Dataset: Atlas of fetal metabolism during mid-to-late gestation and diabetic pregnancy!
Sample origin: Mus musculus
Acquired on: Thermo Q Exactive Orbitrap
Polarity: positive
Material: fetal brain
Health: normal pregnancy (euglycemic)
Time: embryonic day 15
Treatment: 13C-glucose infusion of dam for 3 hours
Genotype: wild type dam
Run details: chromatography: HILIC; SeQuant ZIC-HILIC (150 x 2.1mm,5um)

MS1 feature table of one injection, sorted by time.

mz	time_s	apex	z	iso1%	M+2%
433.3554	1385	1.1e4	-	-	-
136.0755	1385	1.1e4	-	-	-
195.1128	1385	9.8e3	-	-	-
164.9703	1385	9.8e3	-	-	-
168.1380	1385	9.7e3	-	-	-
250.1906	1385	8.4e3	-	-	-
179.1176	1385	7.8e3	-	-	-
202.1224	1388	9.2e4	1	13	-
158.0962	1388	2.2e4	-	-	-
132.0766	1388	2.0e4	-	-	-
195.1853	1388	1.8e4	-	-	-
226.1588	1388	1.7e4	-	-	-
139.1228	1388	9.0e3	-	-	-
208.9342	1388	7.5e3	-	-	-
285.2892	1388	6.3e3	-	-	-
89.0713	1388	4.8e3	-	-	-
246.2422	1392	2.2e5	1	14	-
218.2110	1392	6.7e4	-	-	-
147.0762	1392	1.6e4	-	-	-
144.0806	1392	1.3e4	-	-	-
198.0911	1392	1.0e4	-	-	-
313.3203	1392	8.7e3	-	-	-
308.0901	1392	7.2e3	-	-	-
122.0601	1395	5.6e4	-	-	-
184.1693	1395	2.0e4	-	-	-
219.1487	1395	8.7e3	-	-	-
198.0550	1395	7.5e3	-	-	-
198.1274	1395	6.5e3	-	-	-
142.0262	1395	6.1e3	-	-	-
234.0906	1395	5.6e3	-	-	-
240.0473	1395	5.5e3	-	-	-
390.9628	1395	5.5e3	-	-	-
137.0707	1395	4.9e3	-	-	-
104.0990	1395	4.6e3	-	-	-
194.1287	1395	4.1e3	-	-	-
138.0660	1399	1.8e4	-	-	-
147.0550	1399	5.6e3	-	-	-
170.9970	1402	4.0e3	-	-	-
642.6015	1406	4.2e3	-	-	-
212.0743	1410	6.5e3	-	-	-
179.1062	1410	4.1e3	-	-	-
134.0446	1410	3.8e3	-	-	-
270.3146	1413	7.6e3	-	-	-
151.0322	1413	6.0e3	-	-	-
295.9719	1417	7.3e3	-	-	-
202.9632	1417	5.6e3	-	-	-
242.2834	1420	2.2e4	1	17	-
180.9813	1420	1.6e4	-	-	-
196.0125	1420	1.2e4	-	-	-
181.9967	1420	1.1e4	-	-	-
212.0735	1420	8.5e3	-	-	-
298.3459	1420	5.8e3	-	-	-
198.0078	1420	5.7e3	-	-	-
194.0049	1420	4.9e3	-	-	-
212.0241	1420	4.8e3	-	-	-
183.9922	1420	4.0e3	-	-	-
306.2991	1420	3.9e3	-	-	-
196.9947	1424	4.9e3	-	-	-
371.0281	1424	3.7e3	-	-	-
241.1439	1424	3.6e3	-	-	-
200.9678	1428	1.4e4	-	-	-
193.0016	1432	7.5e4	-	-	-
178.9859	1432	4.1e4	-	-	-
214.2523	1432	1.9e4	-	-	-
210.0280	1432	1.1e4	-	-	-
207.0172	1432	1.0e4	-	-	-
169.0016	1432	9.5e3	-	-	-
166.9657	1432	4.0e3	-	-	-
513.9436	1435	3.8e3	-	-	-
216.9788	1435	3.7e3	-	-	-
217.0815	1439	4.7e3	-	-	-
194.9970	1442	2.8e4	-	-	-
119.0856	1442	3.7e3	-	-	-
424.3617	1442	3.6e3	-	-	-
244.2626	1446	4.4e3	-	-	-
361.2109	1449	3.9e3	-	-	-
495.9331	1460	4.7e3	-	-	-
212.1297	1464	1.4e4	-	-	-
212.1218	1464	3.7e3	-	-	-
230.1301	1468	3.9e3	-	-	-
171.0891	1471	5.2e3	-	-	-
194.1537	1475	9.0e3	-	-	-
194.1286	1486	3.9e3	-	-	-
171.1044	1493	4.8e3	-	-	-
324.1431	1493	4.4e3	-	-	-
306.2989	1493	4.1e3	-	-	-
327.1693	1493	3.6e3	-	-	-
242.1384	1496	3.8e3	-	-	-
143.0700	1496	3.7e3	-	-	-
91.0546	1500	4.8e3	-	-	-
171.1199	1504	6.9e3	-	-	-
258.2784	1504	5.2e3	-	-	-
241.1790	1504	4.2e3	-	-	-
294.1325	1504	4.0e3	-	-	-
344.0332	1504	3.9e3	-	-	-
164.1360	1504	3.8e3	-	-	-
287.2208	1504	3.6e3	-	-	-
212.1083	1508	1.2e4	-	-	-
212.0768	1508	1.2e4	-	-	-
218.1099	1508	4.8e3	-	-	-
229.1261	1508	4.5e3	-	-	-
212.0154	1511	1.9e4	-	-	-
150.0758	1511	4.4e3	-	-	-
327.0768	1511	4.1e3	-	-	-
190.1159	1511	3.8e3	-	-	-
309.1798	1511	3.6e3	-	-	-
171.1707	1515	1.3e4	-	-	-
177.1482	1515	4.3e3	-	-	-
331.1724	1515	3.9e3	-	-	-
209.0597	1515	3.9e3	-	-	-
134.0807	1515	3.6e3	-	-	-
243.1947	1518	4.5e3	-	-	-
462.1449	1518	4.0e3	-	-	-
104.0986	1518	3.8e3	-	-	-
155.0699	1518	3.8e3	-	-	-
171.1201	1522	7.7e3	-	-	-
280.1534	1522	4.0e3	-	-	-
240.1352	1522	3.8e3	-	-	-
247.2260	1522	3.7e3	-	-	-
230.2473	1525	5.5e4	1	15	-
171.1050	1529	6.5e3	-	-	-
209.1530	1529	4.4e3	-	-	-
184.0965	1529	4.1e3	-	-	-
171.0531	1533	1.1e4	-	-	-
139.0751	1533	3.9e3	-	-	-
193.1584	1533	3.8e3	-	-	-
239.0405	1536	4.4e3	-	-	-
242.1746	1536	3.7e3	-	-	-
179.1175	1540	4.0e3	-	-	-
333.1882	1540	3.8e3	-	-	-
304.2989	1543	1.3e4	-	-	-
241.2158	1543	3.8e3	-	-	-
171.1201	1547	7.1e3	-	-	-
196.1176	1547	4.3e3	-	-	-
140.0704	1547	4.2e3	-	-	-
366.2094	1547	4.2e3	-	-	-
341.2172	1550	4.5e3	-	-	-
254.1491	1550	4.0e3	-	-	-
212.1747	1554	4.5e4	-	-	-
212.0711	1554	9.2e3	-	-	-
202.2161	1558	2.1e4	-	-	-
410.1830	1558	4.0e3	-	-	-
141.0656	1558	3.6e3	-	-	-
278.0835	1558	3.6e3	-	-	-
212.1304	1561	2.4e4	-	-	-
199.0964	1561	4.0e3	-	-	-
136.1119	1561	3.9e3	-	-	-
422.1833	1561	3.9e3	-	-	-
212.0612	1565	3.1e4	-	-	-
228.2679	1565	8.2e3	-	-	-
490.9787	1565	6.1e3	-	-	-
287.2208	1565	4.2e3	-	-	-
268.1029	1565	3.9e3	-	-	-
242.2833	1568	3.9e3	-	-	-
150.0758	1568	3.9e3	-	-	-
155.0812	1568	3.6e3	-	-	-
212.0642	1575	1.8e4	-	-	-
212.1161	1575	1.0e4	-	-	-
89.0713	1575	3.9e3	-	-	-
171.1048	1579	7.0e3	-	-	-
171.1197	1579	6.8e3	-	-	-
251.1269	1579	5.0e3	-	-	-
299.1594	1579	3.7e3	-	-	-
212.1206	1583	3.9e3	-	-	-
333.1885	1583	3.7e3	-	-	-
104.0429	1586	4.2e3	-	-	-
256.2262	1586	4.0e3	-	-	-
213.1952	1590	5.7e3	-	-	-
229.1262	1590	4.7e3	-	-	-
201.1481	1590	4.4e3	-	-	-
194.1287	1590	4.3e3	-	-	-
226.1218	1590	4.3e3	-	-	-
211.0963	1590	4.0e3	-	-	-
212.1034	1593	2.0e4	-	-	-
327.0767	1593	4.9e3	-	-	-
214.2162	1597	7.6e3	-	-	-
200.2368	1597	7.3e3	-	-	-
91.0546	1597	5.9e3	-	-	-
187.2245	1597	4.4e3	-	-	-
241.1440	1597	4.3e3	-	-	-
223.1684	1597	4.3e3	-	-	-
170.0809	1597	4.0e3	-	-	-
241.2158	1597	4.0e3	-	-	-
190.1436	1597	3.7e3	-	-	-
212.1112	1601	7.2e3	-	-	-
239.2366	1601	5.0e3	-	-	-
174.1850	1601	4.7e3	-	-	-
192.1381	1601	3.9e3	-	-	-
143.0701	1601	3.6e3	-	-	-
158.1901	1604	3.6e4	1	12	-
212.1305	1604	1.8e4	-	-	-
452.3931	1604	4.8e3	-	-	-
212.0604	1608	3.3e4	-	-	-
212.1349	1608	6.2e3	-	-	-
231.1584	1608	4.2e3	-	-	-
225.1839	1608	3.8e3	-	-	-
171.1053	1611	6.2e3	-	-	-
366.2095	1611	4.3e3	-	-	-
140.0703	1611	4.2e3	-	-	-
112.0507	1615	4.3e3	-	-	-
186.2213	1618	3.5e4	-	-	-
136.1119	1621	4.5e3	-	-	-
139.0863	1621	3.8e3	-	-	-
196.1175	1628	3.9e3	-	-	-
179.1063	1628	3.8e3	-	-	-
204.0860	1628	3.7e3	-	-	-
232.1901	1628	3.6e3	-	-	-
191.1274	1632	4.4e3	-	-	-
192.1381	1632	4.2e3	-	-	-
212.0527	1635	1.3e4	-	-	-
299.1592	1639	3.8e3	-	-	-
212.0140	1642	4.8e4	-	-	-
171.1201	1642	6.8e3	-	-	-
155.0811	1646	3.9e3	-	-	-
119.0855	1646	3.6e3	-	-	-
370.1849	1653	4.6e3	-	-	-
433.0405	1667	3.6e3	-	-	-
